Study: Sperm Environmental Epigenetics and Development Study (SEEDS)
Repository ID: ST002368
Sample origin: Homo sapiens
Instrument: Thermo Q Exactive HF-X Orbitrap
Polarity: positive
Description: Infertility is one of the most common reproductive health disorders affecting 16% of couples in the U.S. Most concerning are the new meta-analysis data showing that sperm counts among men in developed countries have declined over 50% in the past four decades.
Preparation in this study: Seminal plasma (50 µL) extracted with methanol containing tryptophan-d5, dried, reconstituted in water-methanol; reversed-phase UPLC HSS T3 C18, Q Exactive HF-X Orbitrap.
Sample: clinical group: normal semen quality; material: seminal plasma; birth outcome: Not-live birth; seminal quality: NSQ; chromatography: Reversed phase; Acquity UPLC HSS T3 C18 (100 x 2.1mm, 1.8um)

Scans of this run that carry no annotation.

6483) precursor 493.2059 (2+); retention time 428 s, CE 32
493.2024/100.0
471.1926/48.8
378.1534/27.1
159.0913/19.1
471.6960/18.7
484.1987/13.4
462.6796/12.5
110.0712/12.1
339.0628/11.4
311.0667/11.0

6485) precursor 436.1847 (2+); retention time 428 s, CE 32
414.1721/100.0
159.0919/42.5
414.6717/31.5
321.1340/28.5
130.0655/26.5
188.0705/11.7
312.1318/10.9
405.6628/9.0
405.1640/7.5
70.0654/7.3

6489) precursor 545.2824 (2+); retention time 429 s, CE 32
110.0714/100.0
86.0964/51.0
245.0772/48.4
120.0808/47.4
156.0771/37.3
84.0441/37.1
129.1029/32.1
217.0812/23.9
84.0811/22.5
136.0759/19.4

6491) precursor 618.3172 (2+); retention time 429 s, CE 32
245.0766/100.0
86.0964/90.7
358.1622/68.4
110.0716/58.9
129.1024/51.9
217.0826/49.3
618.3103/44.8
136.0759/43.0
666.3251/34.9
765.3819/26.4

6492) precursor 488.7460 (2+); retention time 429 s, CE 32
70.0652/100.0
120.0820/44.3
110.0717/39.7
112.0866/38.4
444.2862/33.3
86.0963/27.0
84.0442/25.8
129.1028/20.2
84.0805/18.6
156.0770/17.3

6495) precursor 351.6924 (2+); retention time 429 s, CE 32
86.0965/100.0
132.1021/43.0
84.0443/15.1
101.0708/9.6
115.0499/8.2
312.1296/7.1
216.0979/7.1
198.0885/6.8
458.1884/6.4
129.0666/4.9

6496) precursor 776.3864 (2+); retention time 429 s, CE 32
666.3204/100.0
129.1024/82.5
765.3882/58.9
136.0759/58.6
244.0925/53.9
503.2551/49.7
389.2126/40.5
243.1452/40.2
147.0764/39.8
226.1235/39.0

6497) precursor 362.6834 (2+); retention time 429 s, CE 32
86.0965/100.0
132.1020/44.9
480.1809/25.2
283.1387/25.0
565.2739/21.7
115.0503/21.1
87.0553/19.9
593.2690/18.6
452.1856/17.6
610.3193/10.9

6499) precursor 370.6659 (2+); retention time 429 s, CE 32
370.6663/100.0
314.1242/90.4
86.0965/42.8
234.5799/29.1
257.5821/24.7
248.5766/24.1
314.6251/18.6
291.1217/14.4
235.0737/12.9
249.0725/7.1

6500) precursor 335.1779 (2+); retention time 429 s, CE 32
136.0759/100.0
156.0770/78.0
110.0716/42.7
319.1400/32.8
317.1641/28.4
315.1945/27.5
159.0920/26.0
86.0965/21.0
470.2688/20.4
301.1297/20.3

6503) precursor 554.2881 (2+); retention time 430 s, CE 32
245.0767/100.0
536.3392/63.5
86.0965/62.5
217.0818/57.6
129.1024/57.5
358.1604/46.0
136.0758/30.9
84.0809/29.2
110.0716/26.2
637.3320/23.5

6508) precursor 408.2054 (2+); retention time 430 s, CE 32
84.0451/100.0
74.0603/54.0
188.0709/51.8
377.6871/33.5
130.0664/31.8
102.0550/30.9
86.0963/30.3
185.0923/28.7
399.2033/25.4
70.0658/24.5

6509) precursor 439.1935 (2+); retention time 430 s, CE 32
421.2406/100.0
70.0648/95.1
130.0646/95.0
110.0718/87.5
72.0807/73.9
88.0392/69.0
84.0806/51.3
409.2394/48.2
188.0717/46.3
217.3885/44.6

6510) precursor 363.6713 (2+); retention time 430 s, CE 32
86.0965/100.0
132.1022/40.4
87.0552/18.4
115.0504/16.9
283.6406/16.7
87.1003/14.3
566.2693/14.1
481.1861/13.1
275.1235/12.8
594.2697/10.1

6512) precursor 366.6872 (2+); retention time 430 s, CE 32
188.0705/100.0
159.0921/71.5
397.1863/59.2
510.2727/36.6
205.0969/33.4
334.6785/33.0
130.0649/28.1
482.2702/26.5
84.0443/26.1
86.0960/25.3

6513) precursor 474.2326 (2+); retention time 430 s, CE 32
465.2266/100.0
732.3616/95.3
87.0551/84.1
188.0697/79.4
465.7226/79.0
603.3211/65.7
216.0973/64.6
188.1045/61.9
70.0649/60.6
110.0718/60.6

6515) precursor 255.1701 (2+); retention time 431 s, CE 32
237.1598/100.0
246.1652/44.2
114.1025/41.2
215.1649/36.1
81.0698/35.3
237.6618/24.1
99.0804/22.3
168.1249/21.4
224.1695/21.0
290.2131/17.7

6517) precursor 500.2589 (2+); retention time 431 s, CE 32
212.1394/100.0
72.0809/90.8
760.3851/73.9
240.1347/50.3
661.3153/41.7
532.2740/30.0
113.0711/27.2
761.3829/20.2
201.1234/19.3
88.0395/14.4

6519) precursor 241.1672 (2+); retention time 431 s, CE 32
81.0700/100.0
99.0804/64.6
183.9125/57.3
365.2432/51.2
100.0755/42.0
84.0808/41.7
223.1583/36.0
321.2568/30.3
236.1655/29.5
229.0021/27.1

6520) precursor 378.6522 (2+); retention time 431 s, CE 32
256.5624/100.0
86.0965/50.2
242.5645/32.7
354.0504/27.1
334.6243/22.5
378.6493/20.3
101.0711/18.9
313.1057/18.3
257.0637/17.2
84.0448/16.9

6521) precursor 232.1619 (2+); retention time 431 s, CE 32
81.0700/100.0
183.9125/79.4
85.0286/71.0
174.1199/68.4
84.0809/66.4
200.1541/58.5
224.1838/49.4
165.1142/46.4
365.2460/40.9
214.1498/40.6

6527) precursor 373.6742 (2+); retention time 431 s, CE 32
132.1020/100.0
86.0965/71.9
196.1446/69.8
355.2339/61.1
197.1276/56.1
214.1550/37.8
224.1394/32.3
242.1499/23.2
356.2289/14.8
84.0446/13.5

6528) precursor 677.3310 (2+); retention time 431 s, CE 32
677.3333/100.0
110.0714/70.5
799.0441/39.7
213.0981/28.5
798.7050/22.9
798.3722/17.7
799.3823/16.4
1141.5645/14.0
201.1240/13.7
147.0766/11.3

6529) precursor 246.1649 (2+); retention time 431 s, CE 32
183.9122/100.0
217.9541/54.5
199.9432/38.3
237.1596/37.5
213.9594/35.2
231.9690/28.8
201.9229/23.6
203.9381/18.1
185.9293/15.5
215.1645/11.1

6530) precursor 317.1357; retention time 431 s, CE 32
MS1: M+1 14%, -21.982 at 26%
317.1335/100.0
299.2033/11.9
86.0962/11.6
95.0853/8.2
110.0710/8.0
84.0434/7.9
69.0698/7.7
65.9928/6.5

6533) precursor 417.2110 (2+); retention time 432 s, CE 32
417.2081/100.0
603.3275/8.5
176.0666/7.6
203.1014/6.9
236.1372/6.5
190.0565/6.0
74.0600/5.1
188.0716/3.9
186.0509/3.4
231.0972/3.1

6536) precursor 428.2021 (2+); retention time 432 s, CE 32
136.0759/100.0
84.0442/82.3
110.0709/76.0
249.0971/60.4
315.1997/56.3
410.2559/54.3
67.8161/39.3
81.2261/34.2
83.4969/32.4
83.5102/31.2

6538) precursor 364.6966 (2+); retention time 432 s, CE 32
136.0759/100.0
110.0715/64.6
195.0874/38.3
346.6878/28.6
182.0824/26.5
376.1610/25.4
84.0810/24.8
321.2526/24.3
426.2722/24.0
236.1651/21.3

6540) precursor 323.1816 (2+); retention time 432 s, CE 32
86.0965/100.0
132.1023/46.7
208.8846/32.7
218.8691/25.5
101.0711/23.2
308.9374/21.9
84.0449/12.5
190.8735/11.8
220.8815/10.2
117.0667/8.9

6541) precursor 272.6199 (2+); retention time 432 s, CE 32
258.9013/100.0
272.6205/63.6
202.9118/54.3
230.9080/31.5
110.0712/31.1
218.8680/26.5
156.0771/25.1
220.8844/21.2
85.0285/19.7
203.8807/18.0

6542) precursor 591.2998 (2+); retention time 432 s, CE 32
591.3086/100.0
110.0715/96.3
724.4153/79.9
84.0445/71.5
86.0965/71.5
129.1018/55.7
136.0757/54.9
159.0761/51.1
84.0810/41.5
187.0725/41.1

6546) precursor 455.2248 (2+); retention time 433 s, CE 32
84.0446/100.0
164.0822/83.6
136.0875/68.8
86.0964/56.3
132.1025/50.4
277.1674/42.1
101.0713/42.0
243.1335/37.5
197.1306/33.1
460.2324/31.6

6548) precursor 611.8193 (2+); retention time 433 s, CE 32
86.0965/100.0
119.0816/80.3
110.0715/75.8
230.1133/65.6
129.1023/63.4
993.5225/49.6
424.2199/44.7
136.0757/40.9
261.1555/33.9
245.0764/33.8

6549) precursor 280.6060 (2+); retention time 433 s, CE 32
299.0621/100.0
86.0964/19.9
221.0193/14.8
283.0306/14.2
265.0226/9.4
236.8758/8.0
104.1077/7.9
208.8827/7.9
263.1620/7.5
245.1533/6.9

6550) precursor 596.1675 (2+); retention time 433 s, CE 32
110.0715/100.0
86.0965/58.5
84.0446/45.7
136.0755/45.4
129.1017/27.3
84.0810/23.6
1169.3883/21.6
462.2956/21.0
552.3144/20.2
223.1074/18.3

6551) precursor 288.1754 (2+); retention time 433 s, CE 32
84.0809/100.0
288.1763/72.1
279.1682/65.9
272.6203/31.1
279.6715/21.9
314.2150/14.3
302.7921/13.8
99.0436/13.6
429.2325/12.6
237.1407/12.0

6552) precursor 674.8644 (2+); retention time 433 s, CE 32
110.0714/100.0
129.1025/32.9
120.0809/22.9
136.0767/21.4
147.0775/17.1
201.1237/15.3
101.0709/14.3
460.2770/11.1
102.0557/8.9
571.3135/8.5

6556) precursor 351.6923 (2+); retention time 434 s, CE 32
336.9322/100.0
218.8694/70.6
217.7120/69.9
86.0963/66.8
337.1259/63.2
110.0713/50.2
322.9434/49.6
334.2325/49.1
51.6131/45.2
290.5118/43.8

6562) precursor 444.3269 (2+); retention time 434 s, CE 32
444.3296/100.0
435.3216/88.1
112.1122/65.3
435.8219/33.6
84.0806/33.4
129.1385/18.3
426.8090/17.0
426.3099/14.8
110.0713/12.0
81.0697/11.9

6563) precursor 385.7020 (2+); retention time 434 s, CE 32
156.0776/100.0
74.0599/95.6
353.1226/80.2
376.7014/73.0
367.6988/68.4
110.0712/55.3
153.0912/50.9
442.2672/49.6
185.7945/45.1
225.6945/43.9

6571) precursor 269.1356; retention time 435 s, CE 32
84.0807/100.0
181.0844/70.9
123.0421/55.1
156.0767/53.6
251.2092/42.7
112.1129/39.9
129.1388/29.7
50.9401/26.1
112.9511/26.1

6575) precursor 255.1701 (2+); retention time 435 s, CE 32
81.0699/100.0
114.1027/93.4
99.0805/69.3
290.2115/59.1
237.1592/54.9
349.2587/39.4
246.1654/26.9
215.1662/23.7
228.1552/15.1
241.0378/13.4

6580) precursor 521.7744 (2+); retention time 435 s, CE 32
102.0551/100.0
129.1023/93.6
261.1555/82.0
360.2248/81.2
84.0446/66.8
459.2912/65.2
471.1728/63.8
86.0964/55.7
259.0923/51.7
241.0824/49.7

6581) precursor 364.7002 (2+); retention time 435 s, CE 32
84.0445/100.0
86.0967/77.0
197.1268/51.9
101.0705/45.1
254.1495/35.7
122.0965/32.9
132.1017/32.6
323.1700/23.0
169.1313/22.1
84.0806/21.5

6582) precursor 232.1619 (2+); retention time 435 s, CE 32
183.9124/100.0
165.1143/94.7
85.0284/93.0
200.1532/78.1
143.0710/57.5
217.9541/51.3
84.0808/48.8
174.1231/43.5
151.1169/42.4
55.0544/29.5

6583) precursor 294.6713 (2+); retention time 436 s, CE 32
86.0964/100.0
236.8784/46.3
250.8942/43.8
248.9041/38.0
132.1025/35.9
268.9051/31.6
208.8846/31.1
216.0988/29.7
101.0716/26.5
344.1589/25.0

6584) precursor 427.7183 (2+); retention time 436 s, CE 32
110.0712/100.0
84.0444/59.9
315.1937/56.8
136.0769/39.4
430.1699/30.7
333.2084/29.5
504.2259/25.3
411.8753/24.3
221.1031/24.0
155.5994/21.5

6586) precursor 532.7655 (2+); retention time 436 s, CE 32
532.7669/100.0
129.1023/16.2
84.0812/15.9
110.0715/15.4
86.0974/12.9
102.0562/9.4
471.1780/7.8
84.0453/7.7
147.1146/6.9
514.2814/6.7

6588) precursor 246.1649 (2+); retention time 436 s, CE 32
183.9122/100.0
217.9539/57.2
199.9434/43.8
213.9586/35.8
201.9224/29.0
231.9686/25.2
237.1574/24.5
85.0282/21.7
203.9394/20.1
185.9284/17.2

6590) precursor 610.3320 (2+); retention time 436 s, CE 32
86.0965/100.0
110.0715/66.3
129.1021/47.1
120.0806/41.2
101.0711/37.8
136.0759/30.4
239.1510/29.9
384.1497/27.0
497.2322/24.6
488.2453/24.2

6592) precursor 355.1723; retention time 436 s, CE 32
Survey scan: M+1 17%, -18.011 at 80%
355.1731/100.0
196.1439/3.7
110.0713/2.8
337.1547/2.3
224.7710/1.7
83.8851/1.5

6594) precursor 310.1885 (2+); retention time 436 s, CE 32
110.0717/100.0
130.0504/84.3
286.6764/70.7
156.0765/64.0
204.6367/45.3
269.1599/40.8
296.9153/39.2
218.8652/36.5
334.2397/35.3
255.1575/29.4

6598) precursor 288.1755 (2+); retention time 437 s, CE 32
84.0811/100.0
157.0801/96.7
99.0441/54.4
279.1729/45.8
215.1332/31.1
254.4185/29.7
302.7788/27.7
242.0756/26.9
146.5184/26.7
129.1010/25.8

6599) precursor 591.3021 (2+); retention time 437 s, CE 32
110.0716/100.0
86.0963/49.8
591.3063/47.8
120.0809/39.6
84.0448/30.7
129.1021/29.8
136.0756/20.2
84.0811/19.3
101.0711/16.3
141.0667/12.2

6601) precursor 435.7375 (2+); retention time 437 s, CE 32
72.0809/100.0
212.1395/86.4
631.3417/61.7
403.2298/38.4
240.1341/36.6
532.2728/35.4
113.0710/30.2
70.0652/20.3
405.7027/17.3
114.0552/17.2

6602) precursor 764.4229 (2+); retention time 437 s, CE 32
185.1649/100.0
129.1023/89.2
616.3419/88.0
517.2738/80.0
147.0766/73.1
110.0716/64.1
243.1428/56.5
213.1598/53.8
403.2293/51.3
257.1210/48.4

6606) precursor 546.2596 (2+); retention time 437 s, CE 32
120.0812/100.0
399.1982/39.0
615.2490/35.0
825.3891/32.3
267.1331/23.9
110.0717/16.1
797.3817/12.3
501.2043/12.0
86.0966/11.7
399.7023/10.6

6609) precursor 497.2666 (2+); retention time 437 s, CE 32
479.3111/100.0
86.0966/89.1
245.0752/57.4
110.0716/57.3
84.0447/49.4
136.0756/49.4
129.1033/48.2
84.0810/44.3
72.0811/43.2
217.0803/42.0

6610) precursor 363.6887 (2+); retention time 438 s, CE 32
136.0755/100.0
195.0875/95.2
110.0712/93.3
315.1946/56.7
167.0931/48.5
376.1603/46.0
345.6754/43.9
297.1861/43.0
182.0819/37.7
178.0616/36.7

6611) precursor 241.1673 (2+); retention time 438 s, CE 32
183.9128/100.0
228.9995/55.7
227.0208/50.1
201.9239/37.2
223.1606/30.6
227.9392/29.1
243.0202/26.1
210.9908/13.7
211.0318/12.5
302.8304/9.8
